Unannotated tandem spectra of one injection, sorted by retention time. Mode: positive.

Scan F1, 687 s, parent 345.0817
mass	I(rel)
330.071	686
329.067	542
315.046	153
313.065	220
312.061	999
311.055	226
295.060	201
287.055	327
284.067	182
269.046	92

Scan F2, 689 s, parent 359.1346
mass	I(rel)
342.142	258
341.137	999
323.123	275
313.135	112
271.094	214
269.080	134
255.066	302
245.051	110
244.087	134
231.068	145

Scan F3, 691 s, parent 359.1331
mass	I(rel)
342.137	320
341.139	999
323.128	267
299.122	128
271.094	219
269.076	129
255.066	485
245.082	128
243.063	103
231.064	264

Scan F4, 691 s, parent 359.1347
mass	I(rel)
342.139	364
341.136	999
323.123	219
271.092	260
269.075	237
256.072	123
255.068	349
253.083	135
245.075	164
231.061	123

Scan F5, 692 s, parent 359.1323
mass	I(rel)
342.140	183
341.137	999
323.126	187
271.092	154
257.124	123
255.066	366
253.090	119
246.092	131
245.082	162
231.071	126

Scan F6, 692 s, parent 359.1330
mass	I(rel)
342.140	306
341.141	999
323.124	212
295.127	138
271.099	264
255.065	442
253.083	225
246.085	266
245.090	238
71.048	161

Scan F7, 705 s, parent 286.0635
mass	I(rel)
271.059	156
270.052	999
243.070	154
242.058	875
241.161	231
227.157	221
185.097	343
175.110	259
173.096	200
81.067	147

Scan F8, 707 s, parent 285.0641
mass	I(rel)
270.050	999
242.056	287
227.140	318
211.118	192
199.115	182
196.090	139
185.094	459
175.110	238
133.063	163
111.080	153

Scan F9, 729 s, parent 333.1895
mass	I(rel)
231.100	393
227.143	489
205.087	221
203.073	812
191.068	381
161.095	197
159.079	999
131.086	207
107.084	226
71.086	210

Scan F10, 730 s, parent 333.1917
mass	I(rel)
227.143	366
217.082	204
205.085	184
203.071	429
191.076	225
189.054	215
185.058	227
173.098	201
159.080	999
69.070	257

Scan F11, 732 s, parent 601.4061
mass	I(rel)
584.412	371
583.415	780
566.403	557
565.400	999
285.225	285
283.210	335
229.159	352
227.139	301
175.112	258
171.077	260

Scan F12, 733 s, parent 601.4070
mass	I(rel)
584.419	337
583.414	654
566.406	497
565.401	999
285.221	204
283.205	285
281.189	188
229.156	272
175.111	171
171.078	262

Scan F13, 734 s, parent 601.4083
mass	I(rel)
584.419	299
583.412	698
566.411	461
565.403	999
285.219	214
283.205	285
229.159	293
225.129	175
173.097	177
171.081	249

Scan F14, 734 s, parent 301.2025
mass	I(rel)
283.205	828
227.143	864
213.126	358
199.112	392
185.096	999
175.110	353
173.096	993
161.096	512
109.102	319
69.069	377

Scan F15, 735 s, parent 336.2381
mass	I(rel)
283.209	326
227.145	468
215.143	266
185.097	315
176.115	196
175.112	999
173.099	433
171.079	166
161.099	265
159.079	317

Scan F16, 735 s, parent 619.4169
mass	I(rel)
584.418	261
583.414	385
566.407	379
565.404	869
283.206	999
229.157	251
227.143	331
175.110	403
173.098	285
171.082	259

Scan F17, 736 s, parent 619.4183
mass	I(rel)
583.414	365
566.408	367
565.406	843
284.208	291
283.206	999
281.187	285
229.159	276
227.141	284
175.112	370
171.081	255

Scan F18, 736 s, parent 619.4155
mass	I(rel)
583.420	367
566.404	571
565.406	999
285.217	274
284.207	285
283.206	962
227.144	397
175.111	463
173.095	332
171.078	470

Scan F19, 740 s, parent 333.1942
mass	I(rel)
241.125	71
232.106	76
231.115	95
230.126	170
229.122	999
215.150	91
191.108	317
159.076	71
107.084	71
95.086	89

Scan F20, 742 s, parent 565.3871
mass	I(rel)
511.344	65
510.355	356
509.343	999
323.232	114
297.220	214
295.203	369
283.208	180
281.185	68
229.156	101
227.153	65

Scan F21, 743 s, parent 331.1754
mass	I(rel)
259.133	371
257.114	179
245.115	227
231.100	999
229.122	378
201.091	202
159.082	202
107.085	641
95.084	197
79.053	413

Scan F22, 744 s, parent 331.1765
mass	I(rel)
259.132	270
257.118	262
239.108	217
231.102	999
203.098	214
159.081	264
107.085	412
95.085	201
81.071	291
79.056	217

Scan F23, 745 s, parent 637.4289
mass	I(rel)
584.415	245
583.409	407
566.424	193
565.411	429
455.292	225
301.214	444
284.203	258
283.208	999
245.157	265
175.111	345

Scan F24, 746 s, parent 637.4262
mass	I(rel)
584.411	197
583.416	295
566.400	150
565.396	428
301.217	474
284.209	356
283.203	999
245.154	210
215.142	159
175.110	166

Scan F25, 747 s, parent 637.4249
mass	I(rel)
584.411	104
583.410	232
566.404	166
565.404	439
301.214	580
284.208	276
283.205	999
245.152	128
215.142	124
109.102	110

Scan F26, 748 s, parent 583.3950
mass	I(rel)
566.405	319
565.399	999
527.338	123
510.343	135
509.342	182
455.280	128
283.201	175
229.160	153
175.112	125
109.102	350

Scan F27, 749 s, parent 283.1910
mass	I(rel)
241.160	434
228.152	239
227.141	999
215.150	138
214.125	131
213.127	326
201.128	355
199.112	527
185.102	249
171.082	142

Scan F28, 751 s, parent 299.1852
mass	I(rel)
283.205	999
241.156	134
227.143	403
215.145	261
213.129	193
185.097	124
175.110	123
173.096	211
161.097	202
147.081	162

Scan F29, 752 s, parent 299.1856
mass	I(rel)
283.205	999
241.160	193
227.143	495
215.143	195
213.128	220
185.095	163
173.098	271
161.095	374
159.080	165
145.104	178

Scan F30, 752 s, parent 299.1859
mass	I(rel)
283.207	999
227.143	320
215.144	324
213.130	177
199.146	183
199.111	192
173.093	343
161.099	208
159.081	161
145.101	328

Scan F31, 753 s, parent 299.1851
mass	I(rel)
283.207	999
241.157	207
227.141	642
225.126	187
215.143	319
199.111	205
185.096	196
173.094	304
161.095	383
147.079	206

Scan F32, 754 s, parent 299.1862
mass	I(rel)
283.204	999
227.145	380
215.143	286
213.125	256
185.096	164
175.113	276
173.096	315
161.096	399
159.079	239
145.098	182

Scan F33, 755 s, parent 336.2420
mass	I(rel)
284.207	308
283.205	999
241.156	185
227.143	445
215.143	301
213.125	206
191.113	100
173.101	115
161.100	165
147.080	116

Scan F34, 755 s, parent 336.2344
mass	I(rel)
284.211	215
283.205	999
245.155	87
241.154	150
228.147	105
227.144	317
215.144	338
213.125	115
191.105	114
161.098	148

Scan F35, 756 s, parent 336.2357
mass	I(rel)
284.209	234
283.205	999
245.154	84
241.161	93
228.142	107
227.141	390
215.143	298
213.128	115
191.104	134
161.096	137

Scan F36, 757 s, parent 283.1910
mass	I(rel)
254.170	177
241.162	640
228.145	307
227.143	999
215.140	185
213.128	420
199.111	314
185.094	468
173.097	255
171.079	362

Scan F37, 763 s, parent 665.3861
mass	I(rel)
316.198	194
315.195	999
297.185	82
260.135	103
259.133	743
219.101	228
206.088	70
205.086	547
203.071	107
191.071	397

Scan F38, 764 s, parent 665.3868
mass	I(rel)
316.200	197
315.195	999
260.136	93
259.132	695
245.117	69
219.101	204
206.091	63
205.087	517
203.070	121
191.069	300

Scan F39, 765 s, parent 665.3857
mass	I(rel)
316.198	206
315.195	999
260.135	95
259.133	699
245.120	86
219.103	156
215.145	80
205.086	543
203.069	125
191.070	297

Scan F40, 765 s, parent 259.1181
mass	I(rel)
241.122	999
217.087	311
215.144	194
213.128	477
203.068	265
199.074	250
173.096	452
171.079	268
159.079	764
145.065	220

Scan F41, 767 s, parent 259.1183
mass	I(rel)
242.127	187
241.123	999
217.086	196
215.146	195
213.127	351
203.073	200
173.095	475
171.081	259
159.081	415
145.065	242

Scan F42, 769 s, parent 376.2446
mass	I(rel)
303.204	131
302.188	999
294.194	176
293.190	308
292.202	404
275.180	78
218.132	84
209.132	255
191.119	116

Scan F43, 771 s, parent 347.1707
mass	I(rel)
316.163	155
315.158	632
272.137	147
271.134	148
257.113	316
245.117	155
244.105	363
232.108	517
231.101	999
107.085	219

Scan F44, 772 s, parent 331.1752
mass	I(rel)
313.181	153
272.139	124
271.133	999
259.134	265
257.113	120
255.139	138
243.107	105
241.122	340
239.106	125
231.103	198

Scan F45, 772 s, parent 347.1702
mass	I(rel)
316.164	122
315.161	530
257.115	240
245.117	119
244.112	237
232.108	328
231.101	999
229.085	123
203.107	130
107.086	123

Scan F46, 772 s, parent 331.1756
mass	I(rel)
313.177	138
295.167	79
272.143	175
271.131	999
259.129	120
257.113	120
241.123	330
232.128	70
231.103	158
215.064	86

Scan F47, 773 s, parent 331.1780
mass	I(rel)
313.173	154
272.133	157
271.135	999
259.132	135
257.118	129
245.113	73
241.123	333
239.102	93
232.098	73
231.102	191

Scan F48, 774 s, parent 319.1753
mass	I(rel)
302.185	204
301.182	999
257.196	115
243.143	89
241.153	88
230.130	159
229.123	377
199.112	110
189.090	89
163.076	89

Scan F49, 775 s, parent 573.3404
mass	I(rel)
556.344	458
555.343	999
538.337	186
537.335	375
327.186	184
309.185	208
259.171	397
241.159	171
229.159	396
199.107	144

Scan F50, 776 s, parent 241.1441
mass	I(rel)
213.126	125
212.126	102
200.117	206
199.113	999
186.099	160
185.099	303
184.088	155
173.091	85
171.087	147
121.068	114

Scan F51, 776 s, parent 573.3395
mass	I(rel)
556.356	381
555.348	999
537.336	335
327.198	146
260.165	119
259.166	442
241.161	218
229.158	321
205.086	125
175.112	155

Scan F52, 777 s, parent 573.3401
mass	I(rel)
573.348	126
556.349	421
555.346	999
538.344	134
537.336	298
499.285	131
327.191	235
259.168	398
241.158	287
229.160	384

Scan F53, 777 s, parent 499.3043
mass	I(rel)
482.307	350
481.307	999
471.320	255
373.218	386
253.155	240
241.154	373
239.143	299
229.163	223
175.112	365
85.067	272

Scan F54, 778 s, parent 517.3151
mass	I(rel)
500.319	336
499.320	999
481.303	195
471.327	90
391.231	89
259.171	96
241.161	98
229.162	196
153.129	148
85.064	176

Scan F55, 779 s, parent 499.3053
mass	I(rel)
482.319	582
481.312	999
373.222	721
271.175	353
253.160	668
241.158	641
229.154	521
161.097	342
135.114	540
85.063	337

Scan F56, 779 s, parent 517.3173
mass	I(rel)
500.324	323
499.320	999
481.310	181
373.211	91
241.157	204
239.139	97
229.156	175
175.114	122
153.126	172
85.065	157

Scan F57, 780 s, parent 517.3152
mass	I(rel)
500.318	440
499.322	999
482.308	141
481.304	155
259.166	133
241.160	118
229.163	129
175.114	170
153.125	231
85.064	124

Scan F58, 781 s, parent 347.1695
mass	I(rel)
260.141	314
257.121	182
245.118	999
232.108	683
231.102	838
227.105	216
207.101	267
205.085	234
107.084	243
95.086	232

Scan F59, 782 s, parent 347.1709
mass	I(rel)
260.144	245
246.119	187
245.117	999
232.108	585
231.103	749
227.108	167
205.087	148
187.073	182
107.085	224
95.084	313

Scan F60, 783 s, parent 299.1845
mass	I(rel)
282.189	353
281.191	999
239.145	668
238.130	267
227.147	250
225.128	700
215.142	417
197.098	250
171.082	189
159.078	210

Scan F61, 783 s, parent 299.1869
mass	I(rel)
282.197	315
281.190	999
239.142	595
238.131	194
225.129	364
215.139	306
211.114	253
197.097	244
173.096	207
159.079	250

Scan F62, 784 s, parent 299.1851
mass	I(rel)
282.194	266
281.190	999
239.144	529
238.134	190
227.145	136
225.127	471
211.114	147
197.094	167
185.096	166
171.082	135

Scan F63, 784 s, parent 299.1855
mass	I(rel)
282.195	143
281.189	999
239.146	535
238.135	216
227.139	129
225.127	353
211.112	203
197.094	142
173.095	139
161.090	140

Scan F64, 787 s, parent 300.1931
mass	I(rel)
281.190	999
269.189	301
239.143	796
227.147	323
225.126	416
188.119	409
187.114	334
173.096	564
159.081	344
125.096	885

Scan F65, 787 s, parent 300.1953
mass	I(rel)
281.187	959
269.187	357
239.143	808
225.129	479
215.146	467
199.110	376
187.112	438
173.096	822
159.081	364
125.097	999

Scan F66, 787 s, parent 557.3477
mass	I(rel)
540.355	551
539.351	967
501.301	274
500.328	286
499.304	999
483.289	318
470.352	272
431.241	249
271.166	263
241.159	888

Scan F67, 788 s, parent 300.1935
mass	I(rel)
282.195	333
281.191	584
269.192	389
239.143	658
229.161	318
225.127	615
187.112	439
174.102	272
173.097	774
125.096	999

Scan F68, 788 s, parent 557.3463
mass	I(rel)
540.346	526
539.356	999
499.320	814
483.312	264
431.267	302
413.249	267
287.163	305
259.171	286
241.154	789
229.159	294

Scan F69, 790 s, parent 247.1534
mass	I(rel)
229.158	150
173.099	168
162.100	115
161.095	999
157.096	96
147.085	76
143.083	98
133.062	120
131.081	82
107.049	75

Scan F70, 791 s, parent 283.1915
mass	I(rel)
254.169	234
241.157	519
240.153	192
228.148	254
227.142	999
225.121	212
213.128	466
201.125	263
199.110	535
185.096	276

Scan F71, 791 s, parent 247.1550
mass	I(rel)
229.160	158
217.158	130
199.151	92
187.107	179
173.095	256
162.096	148
161.095	999
147.080	132
143.087	121
133.063	118

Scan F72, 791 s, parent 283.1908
mass	I(rel)
255.170	191
242.166	226
241.156	646
228.148	292
227.141	999
215.150	252
213.132	330
199.113	247
185.097	413
171.084	354

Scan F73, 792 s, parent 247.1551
mass	I(rel)
229.162	205
217.157	143
187.113	147
173.098	144
162.099	137
161.097	999
159.080	106
157.106	127
147.081	189
133.067	136

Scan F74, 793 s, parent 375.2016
mass	I(rel)
315.197	226
233.157	152
202.131	120
201.129	386
191.145	183
96.054	125
95.085	185
95.049	999
83.049	561
67.055	169

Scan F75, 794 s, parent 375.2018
mass	I(rel)
315.194	345
202.128	173
201.127	529
191.142	157
175.150	170
113.095	177
95.082	181
95.050	999
83.049	607
67.053	146

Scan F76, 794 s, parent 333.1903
mass	I(rel)
315.191	62
287.198	66
243.137	81
230.126	213
229.123	999
203.139	87
191.069	119
173.098	53
159.081	53
145.066	53

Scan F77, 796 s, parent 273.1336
mass	I(rel)
255.136	533
231.107	388
217.086	639
203.067	362
191.070	844
187.109	362
173.094	430
161.097	469
147.079	999
145.063	662

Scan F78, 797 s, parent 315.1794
mass	I(rel)
259.133	999
241.121	538
205.088	501
191.069	556
187.075	471
175.075	430
173.096	396
161.094	461
159.079	798
147.081	427

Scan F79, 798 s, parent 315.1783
mass	I(rel)
260.133	261
259.132	999
241.120	598
215.143	243
203.070	310
191.069	411
161.096	297
159.081	482
147.079	330
145.063	430

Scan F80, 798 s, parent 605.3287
mass	I(rel)
315.194	235
297.189	88
273.147	306
259.130	136
217.086	186
205.087	233
203.070	129
192.072	110
191.071	999
177.052	102

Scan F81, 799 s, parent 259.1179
mass	I(rel)
241.121	999
217.084	256
215.143	218
213.127	539
203.072	330
199.105	221
173.096	492
171.085	209
161.093	277
159.078	569

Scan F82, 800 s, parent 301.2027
mass	I(rel)
283.205	611
227.142	999
215.143	595
213.129	397
185.095	418
175.113	755
173.097	643
161.096	581
159.081	531
147.080	416

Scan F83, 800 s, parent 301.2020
mass	I(rel)
283.205	671
227.143	999
215.143	596
213.129	462
185.097	471
175.111	619
173.095	624
161.096	504
159.082	578
147.081	479

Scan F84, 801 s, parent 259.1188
mass	I(rel)
242.129	176
241.121	999
213.126	280
203.071	260
199.077	180
173.099	397
171.079	269
159.082	230
158.071	173
147.077	182

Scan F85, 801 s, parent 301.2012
mass	I(rel)
283.204	907
227.144	999
215.141	661
185.095	786
177.091	529
175.111	638
173.096	733
161.096	546
159.080	819
147.080	682

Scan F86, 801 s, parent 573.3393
mass	I(rel)
556.349	452
555.346	928
537.324	349
431.220	395
303.161	692
283.205	999
241.155	267
227.147	291
215.140	249
159.081	489

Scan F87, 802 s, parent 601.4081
mass	I(rel)
585.313	346
584.416	453
583.410	999
567.306	435
566.410	313
565.410	452
353.223	192
297.221	189
205.088	229
161.093	264

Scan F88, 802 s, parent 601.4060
mass	I(rel)
584.420	472
583.414	999
567.312	261
566.406	250
565.402	489
297.221	195
281.187	142
229.157	158
205.083	182
161.094	168

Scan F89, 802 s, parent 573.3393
mass	I(rel)
556.347	254
555.344	791
445.231	152
431.220	273
427.230	169
303.158	411
284.208	221
283.205	999
161.095	184
159.081	430

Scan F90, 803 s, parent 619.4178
mass	I(rel)
584.418	380
583.417	999
566.409	238
565.401	474
284.207	183
283.207	752
245.154	269
229.157	234
227.142	414
175.111	195

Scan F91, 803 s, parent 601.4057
mass	I(rel)
584.414	393
583.414	999
566.405	215
565.401	411
299.204	152
297.225	133
283.208	149
227.147	154
215.145	160
161.095	150

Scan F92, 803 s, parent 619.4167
mass	I(rel)
601.427	265
584.411	561
583.411	999
566.408	284
565.403	674
284.210	250
283.206	733
245.152	388
229.158	255
227.144	505

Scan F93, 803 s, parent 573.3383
mass	I(rel)
556.357	400
555.338	999
537.346	233
431.217	251
303.156	401
284.210	217
283.206	684
217.082	204
205.088	224
159.080	429

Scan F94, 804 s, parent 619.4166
mass	I(rel)
601.416	294
584.416	459
583.414	999
566.406	293
565.402	562
297.221	188
283.204	784
245.153	278
227.142	575
173.095	170

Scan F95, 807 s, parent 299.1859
mass	I(rel)
283.204	940
241.154	607
227.143	999
215.142	939
213.126	641
199.113	527
185.095	920
175.112	737
173.098	832
161.096	610

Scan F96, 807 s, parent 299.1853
mass	I(rel)
283.205	662
271.205	595
239.145	691
227.144	999
225.127	617
215.142	539
185.100	646
175.110	783
173.095	971
161.094	493

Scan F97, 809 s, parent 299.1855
mass	I(rel)
281.192	602
271.206	674
241.156	309
239.143	999
225.127	612
213.125	321
211.112	333
175.110	380
173.095	536
161.095	335

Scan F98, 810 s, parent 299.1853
mass	I(rel)
281.188	767
271.206	785
241.156	360
239.144	999
225.128	801
211.111	463
187.110	333
175.111	482
173.095	659
161.097	349

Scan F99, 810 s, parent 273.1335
mass	I(rel)
255.139	428
231.099	427
217.086	751
191.070	663
173.095	678
173.060	389
161.094	465
159.080	461
147.080	999
145.064	747

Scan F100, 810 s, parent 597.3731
mass	I(rel)
581.376	297
580.384	326
579.377	999
431.248	310
297.180	600
283.208	310
195.171	487
187.075	513
127.108	448
125.103	300

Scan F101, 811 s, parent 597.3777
mass	I(rel)
581.401	726
580.383	412
579.389	999
279.172	587
227.142	288
187.073	435
173.096	314
127.110	625
125.096	343
109.101	553

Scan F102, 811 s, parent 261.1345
mass	I(rel)
243.137	155
205.088	378
191.070	102
187.075	536
177.054	129
173.062	104
162.103	124
161.097	999
147.080	178
133.065	247

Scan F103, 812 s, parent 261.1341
mass	I(rel)
243.167	89
243.142	81
205.084	295
191.071	86
187.076	411
177.050	81
162.097	188
161.096	999
147.081	340
133.064	207

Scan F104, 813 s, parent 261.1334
mass	I(rel)
243.140	103
205.087	467
201.091	115
191.070	91
187.077	493
177.057	129
162.104	127
161.096	999
159.081	155
133.064	217

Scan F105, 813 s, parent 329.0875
mass	I(rel)
296.075	163
217.087	430
205.086	193
203.073	218
191.070	999
173.096	210
173.058	196
161.096	197
159.078	161
147.080	313

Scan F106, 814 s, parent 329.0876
mass	I(rel)
296.064	211
268.072	190
217.085	368
205.084	119
203.070	136
191.070	999
173.094	173
159.081	162
147.080	302
145.063	118

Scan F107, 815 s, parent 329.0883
mass	I(rel)
296.068	319
217.085	300
205.086	145
203.069	223
191.071	999
173.094	227
161.095	170
159.081	144
147.081	210
145.065	187

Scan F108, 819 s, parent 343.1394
mass	I(rel)
325.142	184
308.130	111
307.137	193
257.079	238
245.079	999
244.075	282
243.064	196
231.065	364
95.084	199
83.010	111

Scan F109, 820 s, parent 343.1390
mass	I(rel)
325.141	316
279.143	133
257.081	348
246.084	160
245.080	999
244.071	432
243.067	293
231.064	460
95.086	341
83.012	184

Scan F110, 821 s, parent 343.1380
mass	I(rel)
325.142	307
307.135	196
279.136	182
257.080	418
245.080	999
244.072	485
243.067	306
231.067	372
95.086	262
83.012	176

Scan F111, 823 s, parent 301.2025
mass	I(rel)
215.142	412
201.129	282
199.112	221
190.131	178
189.126	459
175.112	906
173.095	584
161.097	999
159.081	180
69.070	343

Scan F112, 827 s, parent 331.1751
mass	I(rel)
313.177	372
295.170	199
269.188	999
253.156	195
214.131	193
213.129	654
191.072	217
189.089	252
171.078	255
159.079	258

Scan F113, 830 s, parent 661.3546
mass	I(rel)
332.196	157
331.190	999
315.197	151
314.188	214
313.179	880
257.115	157
243.102	107
219.063	226
203.068	127
191.072	156

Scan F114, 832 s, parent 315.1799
mass	I(rel)
215.140	378
201.128	322
189.090	791
175.110	246
175.077	206
173.093	264
171.081	238
161.096	999
159.080	355
147.078	274

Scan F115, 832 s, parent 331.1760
mass	I(rel)
315.199	458
269.191	441
219.065	511
215.144	446
213.126	453
191.071	999
189.090	727
175.075	822
159.079	624
147.081	603

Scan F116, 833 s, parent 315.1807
mass	I(rel)
215.144	469
201.126	238
189.089	761
175.110	175
175.073	185
173.093	225
161.095	999
159.083	207
147.080	205
145.063	205

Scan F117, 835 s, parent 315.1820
mass	I(rel)
215.142	510
203.106	210
189.092	472
187.078	297
175.075	243
173.094	202
161.093	999
159.081	195
147.080	217
133.067	211

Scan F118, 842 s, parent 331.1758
mass	I(rel)
313.184	112
271.209	87
243.104	84
229.088	124
215.143	153
205.088	129
159.078	116
110.105	86
109.101	999
67.054	106

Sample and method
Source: Eremophila neglecta
MS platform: micrOTOF-Q II
Phylogenetic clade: h
Setting: eremean
Material: leaf extract
Data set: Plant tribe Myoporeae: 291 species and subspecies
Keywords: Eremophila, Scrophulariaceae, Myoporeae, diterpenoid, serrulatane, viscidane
